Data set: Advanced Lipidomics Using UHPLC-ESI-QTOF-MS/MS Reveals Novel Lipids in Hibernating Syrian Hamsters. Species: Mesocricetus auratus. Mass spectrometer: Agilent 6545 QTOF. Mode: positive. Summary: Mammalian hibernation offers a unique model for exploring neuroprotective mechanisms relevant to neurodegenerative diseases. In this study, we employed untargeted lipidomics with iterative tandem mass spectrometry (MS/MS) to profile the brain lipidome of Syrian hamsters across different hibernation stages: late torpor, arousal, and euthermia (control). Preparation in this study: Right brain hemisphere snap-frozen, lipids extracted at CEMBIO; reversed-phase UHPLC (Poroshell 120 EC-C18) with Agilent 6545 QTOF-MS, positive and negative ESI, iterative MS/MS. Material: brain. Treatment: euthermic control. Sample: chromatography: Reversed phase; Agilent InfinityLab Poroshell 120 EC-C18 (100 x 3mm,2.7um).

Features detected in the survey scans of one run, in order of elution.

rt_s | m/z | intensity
247 | 421.355 | 5.8e2
247 | 569.484 | 5.5e2
248 | 455.336 | 2.0e3
248 | 568.191 | 1.3e3
248 | 370.386 | 1.1e3
248 | 371.162 | 9.9e2
248 | 568.477 | 5.9e2
249 | 354.337 | 1.8e3
249 | 412.389 | 1.5e3
249 | 437.262 | 5.3e2
250 | 637.469 | 7.0e2
250 | 378.333 | 5.5e2
251 | 340.393 | 3.3e3
251 | 385.379 | 2.8e3
251 | 401.344 | 1.7e3
251 | 285.335 | 9.0e2
251 | 392.354 | 6.0e2
252 | 524.451 | 7.4e2
253 | 397.271 | 4.2e3
253 | 359.315 | 2.6e3
253 | 784.666 | 1.5e3
253 | 601.474 | 8.9e2
253 | 615.456 | 8.3e2
253 | 342.308 | 6.2e2
253 | 384.419 | 5.4e2
254 | 382.441 | 4.8e3
254 | 365.303 | 3.3e3
254 | 519.379 | 6.7e2
254 | 251.186 | 6.5e2
255 | 525.426 | 2.6e3
255 | 552.402 | 2.3e3
255 | 234.185 | 9.0e2
255 | 157.140 | 7.0e2
255 | 593.443 | 5.9e2
256 | 512.478 | 1.3e3
256 | 571.431 | 8.6e2
256 | 449.394 | 7.1e2
256 | 656.530 | 6.2e2
258 | 578.417 | 2.2e3
258 | 456.285 | 9.2e2
258 | 1080.797 | 6.8e2
258 | 465.332 | 6.2e2
258 | 484.410 | 6.0e2
259 | 455.384 | 2.7e3
259 | 360.290 | 2.0e3
259 | 439.342 | 1.5e3
259 | 314.305 | 1.4e3
259 | 363.310 | 9.0e2
259 | 549.417 | 7.5e2
259 | 436.397 | 7.5e2
259 | 616.465 | 7.1e2
259 | 703.536 | 6.0e2
259 | 510.355 | 5.7e2
259 | 499.409 | 5.7e2
259 | 357.300 | 5.7e2
260 | 156.138 | 4.2e3
260 | 702.213 | 2.8e3
260 | 769.573 | 1.6e3
260 | 743.239 | 1.5e3
260 | 529.231 | 1.2e3
260 | 746.592 | 1.1e3
260 | 140.069 | 9.3e2
260 | 545.304 | 7.1e2
260 | 479.266 | 6.7e2
260 | 186.995 | 6.1e2
260 | 190.126 | 5.7e2
260 | 324.228 | 5.6e2
261 | 747.592 | 3.9e3
261 | 279.159 | 2.3e3
261 | 267.269 | 2.2e3
261 | 457.284 | 2.2e3
261 | 106.966 | 2.1e3
261 | 463.303 | 1.9e3
261 | 383.444 | 1.5e3
261 | 188.968 | 1.5e3
261 | 539.287 | 1.1e3
261 | 782.665 | 1.1e3
261 | 113.133 | 1.0e3
261 | 437.352 | 9.8e2
261 | 196.181 | 9.4e2
261 | 238.093 | 9.0e2
261 | 167.034 | 8.0e2
261 | 1036.770 | 7.9e2
261 | 485.282 | 7.9e2
261 | 653.223 | 7.6e2
261 | 821.514 | 6.8e2
261 | 421.360 | 6.3e2
261 | 803.543 | 6.1e2
261 | 210.196 | 5.8e2
261 | 521.258 | 5.5e2
261 | 484.383 | 5.4e2
262 | 395.305 | 2.8e3
262 | 409.320 | 2.7e3
262 | 443.305 | 1.8e3
262 | 536.371 | 1.6e3
262 | 429.287 | 1.5e3
262 | 702.535 | 1.0e3
262 | 246.928 | 6.9e2
262 | 612.503 | 6.2e2
262 | 587.464 | 5.5e2
263 | 481.400 | 2.4e3
263 | 423.338 | 2.4e3
263 | 992.744 | 8.1e2
263 | 573.461 | 7.9e2
263 | 480.424 | 6.6e2
263 | 416.373 | 5.9e2
263 | 281.294 | 5.5e2
263 | 555.471 | 5.4e2
264 | 358.368 | 1.1e3
264 | 169.133 | 7.6e2
264 | 689.521 | 5.7e2
264 | 132.102 | 5.7e2
264 | 408.309 | 5.7e2
265 | 429.369 | 4.6e3
265 | 369.384 | 3.6e3
265 | 407.313 | 2.0e3
265 | 129.055 | 9.4e2
265 | 388.341 | 9.2e2
265 | 171.156 | 8.4e2
265 | 111.044 | 8.3e2
265 | 948.718 | 7.8e2
265 | 419.275 | 7.2e2
265 | 290.284 | 6.7e2
265 | 160.973 | 6.1e2
266 | 393.296 | 3.0e3
266 | 413.266 | 1.9e3
266 | 259.189 | 1.3e3
266 | 101.060 | 1.1e3
266 | 409.372 | 1.1e3
266 | 163.968 | 1.0e3
266 | 242.284 | 8.7e2
266 | 327.381 | 8.4e2
267 | 381.339 | 6.0e2
268 | 904.692 | 9.2e2
268 | 240.153 | 5.5e2
269 | 172.115 | 1.3e3
269 | 573.410 | 1.1e3
269 | 436.268 | 5.4e2
271 | 148.954 | 1.2e3
271 | 129.109 | 9.7e2
271 | 860.666 | 9.6e2
271 | 251.185 | 5.7e2
273 | 414.269 | 6.0e2
275 | 230.957 | 1.2e3
275 | 816.639 | 9.7e2
275 | 131.162 | 8.0e2
276 | 531.370 | 1.5e3
277 | 603.452 | 1.6e3
277 | 553.421 | 1.3e3
277 | 772.613 | 8.3e2
277 | 567.380 | 6.7e2
277 | 137.107 | 5.8e2
277 | 226.988 | 5.3e2
278 | 232.930 | 7.0e2
279 | 825.521 | 7.1e2
280 | 728.587 | 9.9e2
280 | 547.365 | 6.5e2
280 | 270.971 | 6.2e2
280 | 214.982 | 5.4e2
281 | 629.467 | 1.4e3
282 | 642.209 | 1.1e3
282 | 228.984 | 7.7e2
282 | 643.211 | 7.7e2
283 | 824.518 | 1.3e3
283 | 684.561 | 1.2e3
283 | 157.140 | 7.0e2
284 | 934.639 | 2.0e3
284 | 975.666 | 1.3e3
284 | 167.034 | 5.7e2
285 | 400.347 | 9.9e2
287 | 309.227 | 8.9e2
287 | 421.327 | 5.9e2
288 | 640.535 | 1.0e3
289 | 478.372 | 1.3e3
290 | 817.258 | 2.2e3
290 | 776.232 | 2.2e3
291 | 440.420 | 8.7e2
291 | 382.368 | 7.8e2
291 | 1243.086 | 5.3e2
292 | 320.293 | 6.4e2
293 | 399.350 | 1.5e3
293 | 596.509 | 1.2e3
293 | 441.404 | 5.5e2
294 | 477.368 | 3.2e3
294 | 420.319 | 1.4e3
294 | 461.430 | 9.0e2
296 | 240.154 | 5.6e2
297 | 552.483 | 1.4e3
297 | 849.506 | 1.1e3
298 | 441.297 | 8.6e2
298 | 580.435 | 8.1e2
298 | 889.499 | 5.5e2
299 | 419.315 | 3.9e3
299 | 298.347 | 1.2e3
299 | 396.395 | 1.2e3
299 | 489.398 | 5.3e2
300 | 1086.047 | 2.0e3
300 | 1108.030 | 1.6e3
300 | 1140.999 | 1.3e3
300 | 1119.020 | 1.3e3
300 | 1097.037 | 1.3e3
300 | 1130.011 | 1.2e3
301 | 606.449 | 8.2e2
303 | 1098.015 | 4.5e3
303 | 1076.032 | 4.2e3
303 | 1109.007 | 3.4e3
303 | 1119.998 | 3.0e3
303 | 1130.987 | 1.4e3
303 | 508.457 | 1.4e3
303 | 1494.827 | 1.0e3
303 | 1472.845 | 7.1e2
303 | 1307.941 | 5.8e2
303 | 1128.487 | 5.7e2
304 | 1213.968 | 1.1e3
304 | 571.397 | 9.9e2
304 | 1116.993 | 6.2e2
305 | 152.107 | 9.5e2
305 | 437.353 | 6.4e2
306 | 273.184 | 6.8e2
306 | 236.970 | 5.3e2
307 | 409.328 | 2.6e3
307 | 423.345 | 1.7e3
307 | 529.422 | 9.4e2
307 | 425.305 | 8.9e2
307 | 481.399 | 8.5e2
308 | 491.384 | 6.8e2
309 | 464.430 | 1.6e3
309 | 190.126 | 5.7e2
310 | 488.394 | 1.3e3
310 | 202.962 | 8.1e2
310 | 493.419 | 5.7e2
311 | 435.345 | 6.4e2
311 | 172.097 | 5.5e2
313 | 792.574 | 9.0e2
313 | 171.156 | 8.8e2
313 | 776.576 | 8.3e2
313 | 367.270 | 7.0e2
314 | 433.331 | 8.0e2
314 | 521.431 | 6.9e2
315 | 124.112 | 1.9e3
315 | 132.139 | 6.7e2
316 | 465.435 | 5.8e2
317 | 138.128 | 2.0e3
317 | 445.374 | 1.0e3
318 | 413.364 | 5.4e2
319 | 774.562 | 5.5e2
320 | 190.942 | 2.7e3
321 | 902.493 | 7.5e2
322 | 880.512 | 2.2e3
322 | 241.003 | 1.6e3
322 | 716.228 | 5.7e2
323 | 104.992 | 1.3e3
323 | 973.472 | 1.0e3
323 | 420.404 | 8.0e2
324 | 941.001 | 8.2e2
324 | 962.481 | 7.5e2
324 | 951.490 | 7.2e2
324 | 149.100 | 6.7e2
325 | 984.457 | 8.0e2
327 | 919.493 | 2.0e3
327 | 631.482 | 1.8e3
327 | 534.499 | 1.7e3
327 | 930.484 | 1.6e3
327 | 597.488 | 8.1e2
327 | 1544.865 | 7.3e2
327 | 1566.846 | 7.3e2
327 | 400.347 | 5.9e2
328 | 891.277 | 1.8e3
328 | 851.251 | 1.2e3
328 | 852.249 | 1.1e3
329 | 850.250 | 1.3e3
329 | 856.512 | 8.9e2
329 | 528.436 | 5.7e2
330 | 657.498 | 2.4e3
330 | 711.496 | 7.1e2
330 | 621.427 | 6.6e2
330 | 599.449 | 6.2e2
331 | 658.508 | 1.8e3
331 | 364.342 | 6.9e2
332 | 1181.751 | 4.4e3
332 | 963.457 | 3.9e3
332 | 1203.733 | 3.5e3
332 | 974.448 | 1.9e3
332 | 728.601 | 9.6e2
332 | 274.093 | 7.2e2
332 | 493.416 | 6.3e2
333 | 1057.431 | 1.4e3
333 | 1046.438 | 8.3e2
333 | 1384.829 | 6.6e2
333 | 292.103 | 6.5e2
336 | 700.570 | 1.2e3
336 | 603.510 | 6.6e2
336 | 269.035 | 6.3e2
336 | 686.182 | 5.6e2
337 | 509.431 | 2.7e3
338 | 505.396 | 4.6e3
339 | 626.215 | 5.8e2
340 | 440.409 | 1.0e3
340 | 623.503 | 1.0e3
340 | 812.543 | 6.0e2
341 | 447.347 | 3.6e3
341 | 506.400 | 1.7e3
342 | 1494.825 | 5.7e2
343 | 198.993 | 1.1e3
343 | 252.159 | 5.8e2
343 | 498.426 | 5.3e2
344 | 534.499 | 1.9e3
344 | 476.444 | 7.4e2
344 | 273.185 | 6.0e2
344 | 462.290 | 5.9e2
345 | 160.973 | 5.9e2
346 | 178.124 | 1.2e3
346 | 1100.061 | 1.1e3
346 | 714.587 | 6.1e2
346 | 468.453 | 6.0e2
346 | 345.232 | 5.8e2
347 | 726.587 | 2.0e3
347 | 485.432 | 2.0e3
347 | 748.568 | 1.0e3
347 | 1122.044 | 8.6e2
347 | 1133.037 | 8.0e2
347 | 850.510 | 6.8e2
347 | 806.542 | 6.7e2
347 | 613.559 | 6.5e2
347 | 1144.027 | 6.4e2
348 | 427.383 | 9.3e2
348 | 1111.052 | 6.8e2
348 | 1155.018 | 5.7e2
349 | 469.365 | 2.3e3
350 | 425.339 | 2.3e3
350 | 385.346 | 1.8e3
350 | 469.328 | 8.0e2
351 | 927.496 | 1.3e3
351 | 192.138 | 7.4e2
351 | 367.336 | 6.3e2
351 | 498.401 | 5.4e2
352 | 623.503 | 3.5e3
352 | 1079.056 | 2.1e3
352 | 657.234 | 2.0e3
352 | 883.532 | 1.9e3
352 | 905.515 | 1.8e3
352 | 1090.047 | 1.4e3
352 | 1112.031 | 1.3e3
352 | 1134.014 | 1.0e3
352 | 1123.022 | 1.0e3
352 | 900.559 | 8.1e2
352 | 519.415 | 5.8e2
353 | 1101.040 | 1.8e3
353 | 262.981 | 5.9e2
353 | 196.127 | 5.8e2
354 | 612.556 | 1.3e3
355 | 170.998 | 7.8e2
355 | 171.153 | 6.9e2
356 | 697.526 | 7.8e2
356 | 608.465 | 5.3e2
357 | 116.144 | 1.0e3
357 | 178.133 | 7.4e2
358 | 645.499 | 7.2e2
358 | 180.127 | 5.5e2
358 | 140.069 | 5.4e2
359 | 264.964 | 6.5e2
360 | 381.340 | 5.9e2
361 | 678.506 | 1.1e3
362 | 876.559 | 3.0e3
362 | 1091.443 | 1.3e3
362 | 985.499 | 1.2e3
362 | 925.477 | 6.4e2
362 | 1001.490 | 6.0e2
362 | 132.139 | 5.7e2
362 | 484.384 | 5.3e2
363 | 623.503 | 2.1e3
363 | 812.543 | 1.5e3
363 | 945.484 | 1.0e3
363 | 839.480 | 8.7e2
363 | 795.517 | 8.4e2
363 | 817.498 | 8.4e2
364 | 566.527 | 8.0e2
365 | 562.566 | 9.1e2
366 | 549.488 | 1.1e3
367 | 739.527 | 6.7e2
368 | 1251.838 | 6.0e2
368 | 461.361 | 5.4e2
369 | 701.559 | 4.8e3
369 | 516.426 | 2.0e3
369 | 662.512 | 1.5e3
369 | 1117.458 | 9.2e2
369 | 778.538 | 7.8e2
369 | 165.965 | 6.9e2
369 | 723.536 | 6.0e2
370 | 902.574 | 3.2e3
370 | 557.449 | 1.8e3
370 | 838.559 | 1.4e3
370 | 971.500 | 7.3e2
370 | 399.355 | 7.1e2
370 | 821.533 | 7.0e2
370 | 951.492 | 5.9e2
371 | 704.522 | 1.7e3
371 | 649.519 | 1.5e3
371 | 443.305 | 1.3e3
371 | 1011.514 | 1.1e3
